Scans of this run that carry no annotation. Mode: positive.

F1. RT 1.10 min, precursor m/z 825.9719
S [over 25%]: [825.9719]
M [5 to 25%]: [249.1721 / 428.0092 / 433.0037 / 475.8836 / 497.0886 / 538.9954 / 558.7397 / 603.8521 / 635.1534 / 638.8910 / 647.7676 / 686.3288 / 688.1009 / 692.0376 / 695.1787 / 742.8760 / 822.0060]
W [up to 5%]: [258.0224 / 471.9045 / 624.7945 / 693.0690 / 695.8845 / 696.9506 / 747.0670 / 750.0019 / 753.1406]

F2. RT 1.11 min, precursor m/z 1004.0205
S [over 25%]: [222.0498 / 319.2240 / 519.9083 / 667.3324 / 758.6850 / 881.9937 / 921.9973 / 943.9933 / 944.9984]
M [5 to 25%]: [448.3922 / 517.7137 / 572.8120 / 573.7690 / 702.8861 / 751.8286 / 766.6623 / 782.8858 / 825.5099 / 826.8164 / 842.7350 / 851.0140 / 867.8796 / 888.9655 / 977.9652]

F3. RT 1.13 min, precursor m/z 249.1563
S [over 25%]: [249.1560]
M [5 to 25%]: [243.0822]

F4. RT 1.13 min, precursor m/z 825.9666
S [over 25%]: [825.9656]
M [5 to 25%]: [259.9413 / 336.8071 / 392.9252 / 394.9273 / 425.8590 / 469.9119 / 477.7645 / 510.8314 / 523.0555 / 554.8265 / 581.9393 / 586.8399 / 601.4781 / 604.9522 / 659.9818 / 679.1362 / 689.9879 / 693.9753 / 820.4688 / 822.0233 / 823.9917]
W [up to 5%]: [678.9074 / 767.7824]

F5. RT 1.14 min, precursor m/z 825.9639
S [over 25%]: [825.9670]
M [5 to 25%]: [249.1532 / 510.9871 / 512.9517 / 554.8792 / 557.0845 / 563.8702 / 565.8186 / 576.8643 / 583.9432 / 586.9552 / 590.9518 / 598.1866 / 639.7791 / 683.1053 / 689.9891 / 693.9987 / 705.8515 / 822.0306 / 823.0194]
W [up to 5%]: [659.1331]

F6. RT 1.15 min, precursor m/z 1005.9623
S [over 25%]: [922.0307 / 943.9903]
M [5 to 25%]: [195.1029 / 205.0715 / 249.1604 / 284.1108 / 434.0063 / 463.4557 / 464.9491 / 497.1582 / 499.0176 / 579.8649 / 655.9450 / 726.7067 / 729.0396 / 738.7081 / 748.8118 / 763.6758 / 790.9883 / 852.7207 / 852.7683 / 905.1984 / 931.5486 / 944.1790 / 945.0097 / 958.8277]

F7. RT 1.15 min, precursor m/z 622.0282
S [over 25%]: [622.0248]
M [5 to 25%]: [234.9422 / 249.1538 / 317.1138 / 319.1128 / 331.9512 / 332.9447 / 358.2288 / 358.8302 / 403.0616 / 404.4973 / 406.7158 / 412.0118 / 413.2567 / 413.9800 / 418.0144 / 437.0962 / 438.0271 / 451.9752 / 460.5262 / 473.1447 / 539.9982 / 558.0294 / 559.0093 / 565.9462 / 599.4775]

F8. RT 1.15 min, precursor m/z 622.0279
S [over 25%]: [622.0262]
M [5 to 25%]: [184.0336 / 249.1451 / 253.8045 / 299.9146 / 329.9493 / 341.2296 / 344.7315 / 361.1411 / 363.2153 / 380.8739 / 392.9905 / 395.9045 / 413.9721 / 421.0590 / 455.8490 / 460.1813 / 462.0900 / 469.1074 / 477.0785 / 477.9885 / 482.6561 / 520.8120 / 539.9955 / 540.7608 / 550.9547 / 558.0203 / 573.9548]
W [up to 5%]: [394.7285 / 542.8820 / 619.2438]

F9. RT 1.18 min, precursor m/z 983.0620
S [over 25%]: [249.1551 / 416.0399 / 922.0153 / 923.0103]
M [5 to 25%]: [250.1516 / 291.1611 / 315.1903 / 350.8930 / 408.4240 / 454.8857 / 504.4945 / 526.0381 / 560.9139 / 589.8325 / 616.7445 / 670.7451 / 673.1757 / 700.4644 / 700.7254 / 705.8009 / 713.0281 / 714.7194 / 721.7563 / 722.2665 / 759.7948 / 787.0132 / 794.6193 / 804.8391 / 831.9921 / 843.8210 / 853.8703 / 859.2462 / 927.9214 / 943.7385 / 944.0090 / 947.7919]

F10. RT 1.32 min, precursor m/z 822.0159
S [over 25%]: [203.0295 / 225.0569 / 292.9251 / 483.9915 / 484.8239 / 543.1453 / 548.9497 / 566.8820 / 590.6459 / 590.6954 / 597.7653 / 628.2828 / 630.1006 / 643.8331 / 644.8147 / 648.0924 / 690.9918 / 692.0537 / 693.9423 / 695.9482 / 711.7729 / 755.7197 / 788.7559]

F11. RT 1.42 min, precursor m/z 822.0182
S [over 25%]: [336.9571 / 392.9329 / 822.0066]
M [5 to 25%]: [309.8593 / 326.1289 / 404.9927 / 413.0745 / 440.8083 / 442.6602 / 456.8481 / 466.9273 / 471.8884 / 482.4088 / 516.9833 / 578.7985 / 580.8625 / 604.7582 / 609.9454 / 611.8621 / 630.1010 / 634.6871 / 647.9084 / 657.9651 / 662.9501 / 684.7960 / 690.0141 / 720.9664 / 721.7171 / 782.6927]

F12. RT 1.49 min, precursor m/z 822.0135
S [over 25%]: [822.0116]
M [5 to 25%]: [430.9952 / 443.0728 / 447.0680 / 465.9661 / 528.8010 / 543.0952 / 553.7751 / 569.9397 / 578.7316 / 580.7110 / 595.2061 / 604.9420 / 608.9109 / 618.2911 / 622.8964 / 628.5515 / 639.6595 / 644.8536 / 655.9329 / 696.7030 / 800.9658 / 804.1366 / 808.0934]

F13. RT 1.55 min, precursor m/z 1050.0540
S [over 25%]: [922.0076 / 1005.9746 / 1013.9316]
M [5 to 25%]: [175.0327 / 368.9097 / 417.3112 / 446.5155 / 466.2455 / 485.8771 / 531.0062 / 533.5198 / 607.8364 / 618.8092 / 638.1960 / 681.4802 / 698.6110 / 718.6653 / 728.3479 / 728.8469 / 800.7015 / 807.8020 / 840.2504 / 840.9459 / 845.9553 / 849.7288 / 861.9259 / 922.9985 / 923.0659 / 938.4874 / 943.9854 / 995.9446 / 1006.9733 / 1015.9409 / 1024.0051 / 1024.9738 / 1029.9075]

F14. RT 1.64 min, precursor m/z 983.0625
S [over 25%]: [922.0109]
M [5 to 25%]: [276.1484 / 532.6438 / 606.2206 / 618.7192 / 667.0157 / 689.3275 / 696.6423 / 745.9047 / 750.6459 / 770.9473 / 781.2194 / 785.9249 / 816.8297 / 851.3094 / 923.0010 / 924.0082 / 943.9926 / 944.0699 / 944.9772]
W [up to 5%]: [749.0538 / 847.9551 / 923.0731]

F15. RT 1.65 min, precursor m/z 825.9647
S [over 25%]: [825.9642]
M [5 to 25%]: [357.9175 / 382.8724 / 438.4331 / 440.9343 / 465.6797 / 475.9232 / 522.0829 / 550.7754 / 561.8738 / 584.1395 / 600.8461 / 606.8354 / 620.8309 / 637.8981 / 644.8349 / 674.8329 / 690.2064 / 695.9575 / 702.7599 / 728.6472 / 746.9948 / 822.0060 / 823.0344]
W [up to 5%]: [560.8325 / 635.0943 / 692.8063 / 729.1600]

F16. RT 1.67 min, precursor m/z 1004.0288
S [over 25%]: [943.9902]
M [5 to 25%]: [393.2841 / 395.2786 / 474.7108 / 510.9990 / 539.0133 / 549.8605 / 600.5540 / 644.8840 / 670.8286 / 676.7818 / 694.8109 / 731.8436 / 738.0818 / 738.7550 / 783.9381 / 798.1262 / 818.6271 / 825.7442 / 842.8556 / 872.0280 / 881.5201 / 881.9400 / 886.9075 / 899.8705 / 917.9488 / 921.9968 / 923.0141 / 944.1982 / 944.9918 / 945.9739 / 949.7278]
W [up to 5%]: [776.2818]

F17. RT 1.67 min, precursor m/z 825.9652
S [over 25%]: [825.9647]
M [5 to 25%]: [327.9341 / 331.0505 / 450.0143 / 457.8939 / 476.9100 / 486.0823 / 488.9295 / 519.0082 / 520.7470 / 575.8043 / 576.8556 / 586.9047 / 607.6578 / 610.9731 / 628.7444 / 664.9719 / 693.9368 / 693.9884 / 695.9725 / 822.0119 / 823.0195 / 824.0385]
W [up to 5%]: [265.3274 / 462.7602 / 532.9313 / 630.1420 / 693.0357]

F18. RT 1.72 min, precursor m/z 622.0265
S [over 25%]: [622.0257]
M [5 to 25%]: [212.9203 / 220.9291 / 328.9323 / 332.9482 / 342.8293 / 430.1648 / 455.9885 / 477.9847 / 478.9869 / 511.8170 / 515.1277 / 540.0017 / 540.7669 / 558.0106 / 561.6631]
W [up to 5%]: [420.5165 / 548.9295 / 552.1316 / 559.5755 / 602.0232]

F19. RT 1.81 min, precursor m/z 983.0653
S [over 25%]: [922.0138 / 923.0253 / 944.0205]
M [5 to 25%]: [325.1145 / 431.3762 / 439.8604 / 480.4793 / 483.9610 / 498.4879 / 507.5102 / 592.7990 / 612.8174 / 722.9493 / 727.8210 / 758.8338 / 783.9066 / 784.7753 / 816.8939 / 844.7471 / 916.7663 / 924.2313 / 925.0212 / 943.9823 / 945.0162 / 966.3740]
W [up to 5%]: [659.0620 / 728.8492 / 730.6497 / 737.8265 / 762.7426 / 808.6814 / 925.5300]

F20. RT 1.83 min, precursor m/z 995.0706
S [over 25%]: [922.0076]
M [5 to 25%]: [206.0590 / 442.5092 / 474.8337 / 500.8212 / 574.7219 / 586.7346 / 643.0062 / 643.7409 / 653.8048 / 663.9171 / 665.9219 / 668.6359 / 675.8185 / 695.6393 / 703.9816 / 742.7490 / 784.6621 / 790.9691 / 831.7340 / 922.9998 / 924.0113 / 943.0612]
W [up to 5%]: [451.0511 / 560.7779 / 660.9768 / 743.6339 / 802.8896 / 818.9077 / 850.9826]

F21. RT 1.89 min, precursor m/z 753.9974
S [over 25%]: [711.9556]
M [5 to 25%]: [324.9474 / 376.8895 / 473.5518 / 490.9263 / 496.8060 / 521.5623 / 526.3525 / 536.4523 / 537.9155 / 576.8367 / 579.9293 / 625.1323 / 625.4256 / 638.8801 / 677.9103 / 679.8611 / 713.9485 / 714.5344]

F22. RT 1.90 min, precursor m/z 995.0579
S [over 25%]: [922.0108 / 922.9938]
M [5 to 25%]: [217.0457 / 263.1698 / 506.9649 / 557.8101 / 562.9205 / 571.0146 / 592.8483 / 648.9996 / 649.7011 / 660.7158 / 678.8054 / 689.8828 / 708.3622 / 749.7151 / 756.2456 / 774.7694 / 788.6946 / 964.8539]
W [up to 5%]: [586.2969 / 642.8404]

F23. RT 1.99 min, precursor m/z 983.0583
S [over 25%]: [922.0058 / 923.0026]
M [5 to 25%]: [275.9414 / 438.0340 / 441.2897 / 557.0891 / 646.3449 / 657.8640 / 709.5969 / 718.8228 / 726.9675 / 740.7864 / 802.6160 / 824.7095 / 928.8286 / 943.9859 / 945.0241]
W [up to 5%]: [569.8811 / 589.8798 / 678.0004 / 713.0355 / 826.7540 / 853.0587 / 925.8884]

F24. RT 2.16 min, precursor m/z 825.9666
S [over 25%]: [825.9688]
M [5 to 25%]: [278.9440 / 315.0211 / 430.8964 / 473.1660 / 484.8116 / 490.9198 / 498.7465 / 544.7739 / 581.9246 / 581.9615 / 693.9460 / 693.9970 / 695.0984 / 814.4955 / 824.0019]
W [up to 5%]: [215.0243 / 355.9024 / 472.7166 / 484.9635 / 514.9312 / 589.0634 / 602.8614 / 607.1675 / 621.7159 / 624.8243 / 630.8490 / 643.9041 / 660.7595 / 670.7762 / 695.9794 / 717.8388 / 817.8828]

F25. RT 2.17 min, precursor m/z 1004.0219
S [over 25%]: [944.0062 / 945.0084]
M [5 to 25%]: [422.8053 / 430.0909 / 448.9253 / 475.9215 / 510.7727 / 546.4931 / 581.8674 / 589.7850 / 604.9960 / 610.7392 / 620.8691 / 650.8047 / 658.7211 / 661.8668 / 671.0752 / 674.8083 / 682.6097 / 692.7697 / 692.9230 / 716.6758 / 732.0158 / 736.6958 / 751.9321 / 781.7225 / 789.8279 / 821.6025 / 842.9504 / 854.0255 / 873.5205 / 894.8996 / 913.8055 / 922.0166 / 945.9953 / 946.5136]

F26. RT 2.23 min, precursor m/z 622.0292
S [over 25%]: [622.0261]
M [5 to 25%]: [212.0351 / 291.1347 / 295.0164 / 341.0970 / 351.9532 / 353.0285 / 356.9851 / 411.9475 / 413.9659 / 417.4743 / 422.9425 / 433.4323 / 456.9841 / 457.0881 / 468.8614 / 470.7862 / 477.9933 / 501.0757 / 529.8284 / 536.8229 / 540.0178 / 541.0027 / 547.0623 / 558.0135 / 589.1631 / 590.7394 / 590.9830]
W [up to 5%]: [453.1867 / 598.8197]

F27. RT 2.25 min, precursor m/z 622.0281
S [over 25%]: [539.9898 / 622.0292]
M [5 to 25%]: [350.0175 / 351.9771 / 353.1959 / 393.9626 / 401.9735 / 407.8862 / 412.9357 / 420.9198 / 428.8772 / 456.9821 / 476.9950 / 477.9937 / 516.9180 / 541.2048 / 549.0641 / 571.1243 / 576.8291]

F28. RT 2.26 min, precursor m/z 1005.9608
S [over 25%]: [943.9919 / 1005.9680]
M [5 to 25%]: [215.0198 / 437.0719 / 450.8856 / 451.4798 / 522.7580 / 544.0081 / 657.8014 / 660.7083 / 681.7894 / 699.5870 / 700.5446 / 702.8453 / 710.8773 / 720.2782 / 751.0913 / 754.3060 / 769.9360 / 769.9763 / 820.4060 / 822.7228 / 823.6937 / 849.0184 / 861.6776 / 881.9681 / 922.0112 / 945.0089 / 945.9844]
W [up to 5%]: [565.9746 / 602.6239 / 653.0949 / 742.7843 / 793.1046 / 883.9568 / 944.8577]

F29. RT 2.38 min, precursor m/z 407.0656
S [over 25%]: [215.0274]
M [5 to 25%]: [174.1025 / 190.9942 / 196.9932 / 210.0619 / 213.9833 / 217.0387 / 238.1091 / 256.0096 / 266.9763 / 267.0100 / 269.1133 / 293.0516 / 326.1978 / 351.8916 / 360.2590]
W [up to 5%]: [284.8891]

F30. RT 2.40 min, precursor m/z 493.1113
S [over 25%]: [301.0747]
M [5 to 25%]: [180.9797 / 197.1295 / 215.0528 / 217.0203 / 234.9209 / 302.0822 / 313.0649 / 330.2260 / 333.9696 / 386.8940 / 401.1579 / 479.2204 / 484.7785]

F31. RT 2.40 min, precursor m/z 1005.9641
S [over 25%]: [922.0017 / 943.9869 / 1005.9550]
M [5 to 25%]: [215.0262 / 301.0771 / 408.0497 / 425.4032 / 438.8631 / 460.4807 / 468.9654 / 545.5092 / 643.9049 / 678.8851 / 708.9005 / 756.7506 / 758.6788 / 777.0302 / 789.4620 / 789.8436 / 813.8495 / 829.2056 / 860.6717 / 867.0642 / 924.7573 / 944.2426 / 945.0109 / 946.0401 / 998.9313]
W [up to 5%]: [819.7830]

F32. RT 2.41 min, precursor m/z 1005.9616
S [over 25%]: [944.0042 / 1005.9749]
M [5 to 25%]: [289.1351 / 301.0702 / 323.0484 / 341.8990 / 343.9542 / 367.0587 / 403.9840 / 416.4090 / 462.8874 / 596.9124 / 612.7342 / 637.7445 / 681.0550 / 705.0179 / 705.7827 / 724.8232 / 733.9384 / 750.9095 / 756.9578 / 759.9664 / 788.9014 / 810.1968 / 822.3862 / 825.9264 / 843.9753 / 865.6689 / 897.0045 / 922.0446 / 944.9845 / 998.0488]
W [up to 5%]: [381.4594 / 650.8576]

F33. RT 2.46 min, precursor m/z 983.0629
S [over 25%]: [922.0040]
M [5 to 25%]: [226.0471 / 398.3097 / 414.9834 / 432.2425 / 464.8450 / 466.9315 / 491.0217 / 536.9809 / 570.0994 / 606.1750 / 608.5657 / 608.8787 / 636.9067 / 659.3713 / 680.1289 / 684.9166 / 692.8418 / 705.4508 / 716.7640 / 757.9031 / 808.9731 / 825.8074 / 829.0399 / 831.0095 / 840.8929 / 878.9983 / 910.5361 / 922.0743 / 923.0016 / 944.9698]
W [up to 5%]: [630.1369]

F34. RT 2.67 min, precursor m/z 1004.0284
S [over 25%]: [943.9952]
M [5 to 25%]: [290.9523 / 305.1071 / 410.1140 / 442.4839 / 510.5021 / 570.6372 / 574.8285 / 660.8133 / 682.1111 / 714.7323 / 718.2335 / 718.9543 / 776.1728 / 779.7723 / 780.6998 / 809.7397 / 818.0884 / 821.0066 / 838.9665 / 844.8337 / 845.9264 / 864.9235 / 882.8235 / 921.9894 / 923.0275 / 945.0051 / 976.8362]
W [up to 5%]: [388.8509 / 648.9170 / 721.2633 / 738.8334 / 821.2503 / 907.1238 / 922.1421 / 946.0322]

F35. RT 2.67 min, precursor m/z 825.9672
S [over 25%]: [825.9669]
M [5 to 25%]: [335.2115 / 337.9065 / 344.9302 / 354.9830 / 422.8718 / 442.9111 / 446.7054 / 490.8424 / 506.9400 / 547.9814 / 548.9514 / 578.8191 / 591.9738 / 628.8638 / 642.0970 / 651.2589 / 651.8783 / 665.8622 / 677.9963 / 679.9850 / 715.7266 / 749.8380 / 754.3373 / 754.9449 / 768.1613 / 822.0051 / 822.0507 / 822.1031]
W [up to 5%]: [674.9306 / 676.0361]

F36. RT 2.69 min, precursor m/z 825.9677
S [over 25%]: [825.9631]
M [5 to 25%]: [272.9354 / 303.0648 / 303.1227 / 355.0915 / 400.8706 / 426.9258 / 428.8429 / 457.4228 / 471.1669 / 479.8383 / 480.8373 / 493.8163 / 522.0861 / 527.1764 / 529.8246 / 561.0374 / 577.2065 / 579.9637 / 582.9369 / 587.6414 / 589.9283 / 620.6407 / 626.8359 / 632.1733 / 693.9553 / 694.9495 / 696.9409 / 728.8135 / 737.2797 / 823.0389 / 824.0473]

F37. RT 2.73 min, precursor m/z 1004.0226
S [over 25%]: [943.9967 / 944.9927]
M [5 to 25%]: [252.9916 / 301.1839 / 400.4144 / 409.9896 / 480.9879 / 511.8627 / 526.8353 / 554.8406 / 567.0071 / 633.7526 / 674.9086 / 676.8630 / 692.3299 / 695.0501 / 708.9222 / 712.9707 / 718.4218 / 721.0715 / 736.7856 / 742.7122 / 743.9232 / 746.8947 / 758.8887 / 802.7341 / 802.9440 / 846.8513 / 919.9769 / 921.9956 / 923.0166 / 945.0493 / 946.0343 / 950.5879]
W [up to 5%]: [598.6594 / 692.6103]

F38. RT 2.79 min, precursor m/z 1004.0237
S [over 25%]: [943.9954 / 945.0060]
M [5 to 25%]: [211.1262 / 404.0790 / 468.9128 / 505.5018 / 544.4931 / 548.0508 / 620.1639 / 633.8148 / 634.5836 / 642.8531 / 659.9327 / 666.0565 / 684.0600 / 685.2772 / 690.0052 / 723.8933 / 726.5412 / 738.1373 / 770.7975 / 830.7045 / 854.8387 / 895.6930 / 921.9733 / 996.9341]
W [up to 5%]: [529.4954 / 648.9231 / 717.5594 / 924.0001]

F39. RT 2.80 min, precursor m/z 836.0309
S [over 25%]: [808.0036 / 836.0361]
M [5 to 25%]: [283.1505 / 467.8152 / 472.1582 / 479.9869 / 508.7830 / 524.6564 / 526.0186 / 529.1636 / 540.7972 / 549.5038 / 562.9359 / 569.9075 / 593.4547 / 599.0726 / 608.4814 / 612.6469 / 617.2676 / 644.8393 / 647.8593 / 660.7090 / 669.0104 / 689.2234 / 704.7715 / 705.8870 / 711.9780 / 712.6896 / 712.7285 / 717.3621 / 718.9861 / 734.1445 / 744.7976 / 755.9494 / 761.9996 / 808.9921]

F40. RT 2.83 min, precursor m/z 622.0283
S [over 25%]: [540.0080 / 622.0336]
M [5 to 25%]: [208.1219 / 308.9779 / 325.0644 / 338.9383 / 339.0771 / 353.9729 / 370.7084 / 371.2390 / 377.8456 / 384.8919 / 393.9661 / 394.9093 / 396.8922 / 402.8721 / 402.9683 / 406.2059 / 407.0678 / 416.8702 / 445.4323 / 457.1205 / 464.8939 / 475.9795 / 476.0083 / 476.9112 / 487.9020 / 490.7295 / 495.8864 / 532.2615 / 536.9898 / 558.0157 / 563.1080 / 576.2858 / 577.0594]
W [up to 5%]: [346.3091]

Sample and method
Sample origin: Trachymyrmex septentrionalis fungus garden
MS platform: maXis
Study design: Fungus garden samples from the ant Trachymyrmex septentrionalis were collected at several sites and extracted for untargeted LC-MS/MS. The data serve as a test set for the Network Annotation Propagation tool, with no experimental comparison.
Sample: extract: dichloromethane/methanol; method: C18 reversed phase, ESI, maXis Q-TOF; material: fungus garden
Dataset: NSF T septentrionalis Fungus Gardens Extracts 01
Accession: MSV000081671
